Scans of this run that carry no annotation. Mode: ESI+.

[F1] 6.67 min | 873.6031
strong (>30%): 873.6008
medium (5-30%): 871.1219 871.6193
weak (<5%): 233.1691 302.2053 438.3167 563.3830 622.4111 796.5469 870.6190

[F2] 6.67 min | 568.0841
strong (>30%): 87.0369 108.0790 117.0847 137.1030 175.1309 233.1723
medium (5-30%): 101.0897 115.0693 166.1226 204.1489

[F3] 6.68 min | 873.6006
strong (>30%): 873.6025
medium (5-30%): 871.1252 871.6309
weak (<5%): 117.0853 175.1299 186.1236 215.1464 233.1755 737.5001 862.6208

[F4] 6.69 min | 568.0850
strong (>30%): 108.0802 117.0857 137.1027 175.1309 233.1710
medium (5-30%): 87.0387 99.0752 115.0718 157.1188 195.1485

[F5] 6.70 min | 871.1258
strong (>30%): 117.0854 871.1285
medium (5-30%): 87.0376 157.1194 186.1205 389.2675 563.3824 621.4266 622.4301 677.4455

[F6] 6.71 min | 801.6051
strong (>30%): 801.6096
medium (5-30%): 99.0741 228.2029 797.6473
weak (<5%): 137.1063 284.2706 291.2379 337.1020 416.2475 483.3760

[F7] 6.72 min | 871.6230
strong (>30%): 157.0996 186.1188 273.1839 447.2924 621.4192 679.4630 737.4985 871.6235
medium (5-30%): 175.1277 505.3400

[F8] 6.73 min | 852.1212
strong (>30%): 108.0802 115.0699 117.0856 137.1022 166.1241 175.1295 204.1506 233.1716 262.1955 291.2156

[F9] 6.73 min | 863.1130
strong (>30%): 175.1304 186.1200 215.1440 244.1646 273.1851 302.2054 447.2918 563.3734 621.4185 679.4577

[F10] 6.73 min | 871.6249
strong (>30%): 117.0869 175.1281 186.1144 447.2899 505.3333 563.3743 621.4216 679.4489 795.5287 871.6276

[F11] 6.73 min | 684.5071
strong (>30%): 108.0803 117.0870 137.1025 175.1304 233.1748 367.1346 681.5548
medium (5-30%): 338.1063 365.1418 366.1365

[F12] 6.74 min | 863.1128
strong (>30%): 117.0864 175.1298 186.1219 215.1426 233.1739 244.1623 273.1844 302.2077 621.4168 737.4993

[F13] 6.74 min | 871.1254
strong (>30%): 117.0835 186.1260 215.1440 871.1209
medium (5-30%): 233.1724 389.2531 505.3350 621.4161 679.4605 737.5340

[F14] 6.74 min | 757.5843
strong (>30%): 757.5785
medium (5-30%): 117.0859 175.1309 244.1621 247.8261 305.8702 467.3077 467.8045 525.3497 554.3739

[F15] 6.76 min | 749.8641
strong (>30%): 99.0751 108.0802 115.0697 117.0858 137.1017 157.1181 166.1235 175.1294 195.1462 233.1729

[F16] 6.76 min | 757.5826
strong (>30%): 757.5806
medium (5-30%): 117.0842 244.1617 267.1732 286.8540 467.3077 496.3306 525.3507 737.5080 754.6309

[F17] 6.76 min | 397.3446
strong (>30%): 397.3474
medium (5-30%): 145.0968 159.1124 177.1610 187.1469 199.0848 367.2157 395.3679
weak (<5%): 117.0651 299.1595

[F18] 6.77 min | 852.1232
strong (>30%): 108.0804 117.0862 137.1025 157.1191 166.1237 175.1310 204.1529 233.1736 262.1954 291.2161

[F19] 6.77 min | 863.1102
strong (>30%): 117.0865 186.1212 215.1414 244.1651 273.1839 302.2060 389.2518 447.2948 563.3737 679.4592

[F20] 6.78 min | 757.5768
strong (>30%): 757.5826
medium (5-30%): 117.0868 244.1652 247.8237 351.2285 438.2886 447.2933 467.3031 496.3255 679.4492

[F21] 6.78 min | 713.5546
strong (>30%): 713.5503
medium (5-30%): 99.0733 166.1230 215.1431 273.1834 447.3039
weak (<5%): 173.1484 253.2030 709.6050 711.5669

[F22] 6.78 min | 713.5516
strong (>30%): 713.5549
weak (<5%): 101.0913 117.0858 175.1272 233.1712 621.4283 711.4755 711.5069 711.5808 711.6168

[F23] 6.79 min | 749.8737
strong (>30%): 108.0792 115.0706 117.0850 137.1015 166.1247 175.1304 186.1222 195.1442 227.1982 233.1718

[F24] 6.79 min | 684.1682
strong (>30%): 108.0790 117.0857 166.1240 175.1320 233.1696 337.1077 365.1330 366.1378 680.5475 681.5645

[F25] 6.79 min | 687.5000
strong (>30%): 108.0802 117.0850 166.1247 175.1305 233.1741
medium (5-30%): 87.0386 115.0709 118.0893 137.1031 685.4531

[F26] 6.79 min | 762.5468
strong (>30%): 108.0808 117.0861 157.1169 175.1278 233.1719 349.2584 758.6029 759.5815
medium (5-30%): 87.0362 186.1204

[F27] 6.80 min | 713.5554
strong (>30%): 713.5525
weak (<5%): 108.0778 175.1273 227.2009 233.1755 365.1383 709.6031 710.4678 711.5279 711.5650

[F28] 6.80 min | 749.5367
strong (>30%): 115.0695 117.0863 137.1030 166.1231 175.1314 195.1478 195.8012 215.1468 227.2007 233.1723

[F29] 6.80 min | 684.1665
strong (>30%): 99.0732 108.0798 117.0860 137.1024 175.1297 195.1463 233.1773 291.2162 365.1349 366.1410

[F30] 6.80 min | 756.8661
strong (>30%): 157.1031 175.1320 206.1349 215.1429 233.1762 247.8255 305.8724 447.2955 467.3146 496.8293

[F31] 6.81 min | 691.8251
strong (>30%): 117.0846 175.1287 227.1985
medium (5-30%): 108.0828 137.1022 157.1184 166.1237 186.1191 228.2024 233.1777

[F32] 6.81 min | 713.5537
strong (>30%): 713.5540
medium (5-30%): 711.5786
weak (<5%): 137.1016 175.1303 215.1453 227.1955 265.1804 365.1576 563.3729 621.4274

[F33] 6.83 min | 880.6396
strong (>30%): 99.0755 108.0798 115.0694 117.0851 157.1185 175.1293 204.1519 233.1702 291.2158 320.2357

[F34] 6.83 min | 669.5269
strong (>30%): 669.5262
medium (5-30%): 666.5543
weak (<5%): 227.1313 232.1676 365.1317 381.3631 513.8411 576.3737 652.6144 667.3937

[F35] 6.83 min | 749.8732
strong (>30%): 108.0802 117.0863 157.1155 166.1236 175.1303 186.1235 195.1485 215.1438 224.1712 233.1724

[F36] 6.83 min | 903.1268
strong (>30%): 901.6165 903.1211
medium (5-30%): 899.1675 899.9663 900.1542 900.3026 900.6242
weak (<5%): 737.5039 899.6398 899.7039

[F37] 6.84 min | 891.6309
strong (>30%): 117.0857 175.1292 244.1638 273.1865 302.2067 355.0678 737.4995 887.5975 888.0941 888.5963

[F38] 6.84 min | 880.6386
strong (>30%): 117.0843 137.1027 157.1203 175.1283 204.1508 233.1720 262.1948 291.2173
medium (5-30%): 115.0699 166.1239

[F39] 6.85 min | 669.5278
strong (>30%): 669.5272
weak (<5%): 120.0465 145.0448 195.8030 208.1065 365.1346 366.1335 391.2976 666.5348 667.5533

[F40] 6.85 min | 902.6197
strong (>30%): 902.6234
medium (5-30%): 899.6268 899.6592 900.1458 900.6376
weak (<5%): 175.1307 273.1913 679.4623 899.1417 899.9514

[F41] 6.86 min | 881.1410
strong (>30%): 101.0907 108.0812 117.0867 175.1301 195.1471 233.1720 262.1924 291.2150
medium (5-30%): 115.0705 204.1500

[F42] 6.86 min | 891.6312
strong (>30%): 117.0870 159.1342 175.1276 215.1441 244.1635 273.1851 302.2067 887.5967 888.1027 888.6083

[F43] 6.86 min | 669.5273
strong (>30%): 669.5269
weak (<5%): 175.1273 233.1687 253.8464 323.2535 337.1021 365.1329 621.4279 652.6108 665.5192

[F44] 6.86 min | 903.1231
strong (>30%): 903.1240
medium (5-30%): 175.1284 900.6412 901.1423 901.6134
weak (<5%): 244.1644 273.1881 505.3337 899.6326 900.1502

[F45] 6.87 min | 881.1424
strong (>30%): 117.0854 137.1024 157.1182 175.1311 204.1509 233.1725 262.1933 291.2147
medium (5-30%): 99.0752 101.0904

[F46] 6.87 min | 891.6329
strong (>30%): 117.0848 175.1307 215.1429 244.1616 273.1862 302.2068 331.2278 887.5991 888.1031 888.6015

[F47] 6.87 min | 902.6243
strong (>30%): 902.6218
medium (5-30%): 900.1490 900.6505
weak (<5%): 117.0844 175.1293 186.1220 302.2051 389.2481 505.3458 679.4704

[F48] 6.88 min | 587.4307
strong (>30%): 108.0801 117.0857 175.1305 233.1686
medium (5-30%): 87.0364 99.0759 137.1019 166.1236 173.1154 558.0133

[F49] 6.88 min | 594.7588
strong (>30%): 99.0760 108.0793 117.0866 137.1024 166.1242 186.1197 233.1755 389.2531
medium (5-30%): 81.0241 175.1320

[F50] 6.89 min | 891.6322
strong (>30%): 175.1282 186.1212 215.1419 244.1658 273.1855 302.2058 331.2247 679.4590 887.5961 888.0981

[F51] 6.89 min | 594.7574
strong (>30%): 87.0375 108.0794 115.0712 117.0858 166.1274 175.1304 215.1466 235.1580 447.2895
medium (5-30%): 137.1031

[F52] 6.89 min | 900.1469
strong (>30%): 117.0888 737.4967 900.1457
medium (5-30%): 244.1660 291.2192 389.2512 505.3315 621.4141 679.4651 795.5390

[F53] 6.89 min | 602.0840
strong (>30%): 227.1987
medium (5-30%): 81.0240 174.0707 175.0903 213.1172 351.2250 365.1352 438.2881 447.2960 467.3087

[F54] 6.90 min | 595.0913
strong (>30%): 108.0795 117.0861 137.1031 157.1016 166.1217 175.1310 186.1218 215.1438 233.1699 447.2903

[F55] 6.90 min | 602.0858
strong (>30%): 227.1989 273.1881
medium (5-30%): 186.1212 228.8187 319.1878 365.1378 380.2471 438.7881 448.3000 466.2959

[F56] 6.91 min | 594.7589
strong (>30%): 108.0802 117.0855 137.1026 175.1286 186.1211 195.1452 195.8026 215.1471 233.1734 505.3312

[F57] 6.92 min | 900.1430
strong (>30%): 186.1191 233.1710 273.1852 447.2877 505.3412 563.3816 621.4105 737.5031 795.5358 900.1400

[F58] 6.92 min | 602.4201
strong (>30%): 227.1997 247.8341 365.1321
medium (5-30%): 137.1017 177.1167 186.1210 213.0054 213.1190 389.2464 438.2831

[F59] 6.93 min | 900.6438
strong (>30%): 117.0842 233.1717 244.1643 505.3340 621.4140 900.6489
medium (5-30%): 157.1183 186.1223 215.1471 795.5443

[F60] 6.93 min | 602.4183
strong (>30%): 227.1997
medium (5-30%): 117.0861 175.1296 186.1178 193.7724 244.1645 248.1605 267.1742 302.2076 438.2896

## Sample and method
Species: Homo sapiens
Acquired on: maXis
This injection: clinical group: healthy; material: skin
Title: DrugMetabolism
Repository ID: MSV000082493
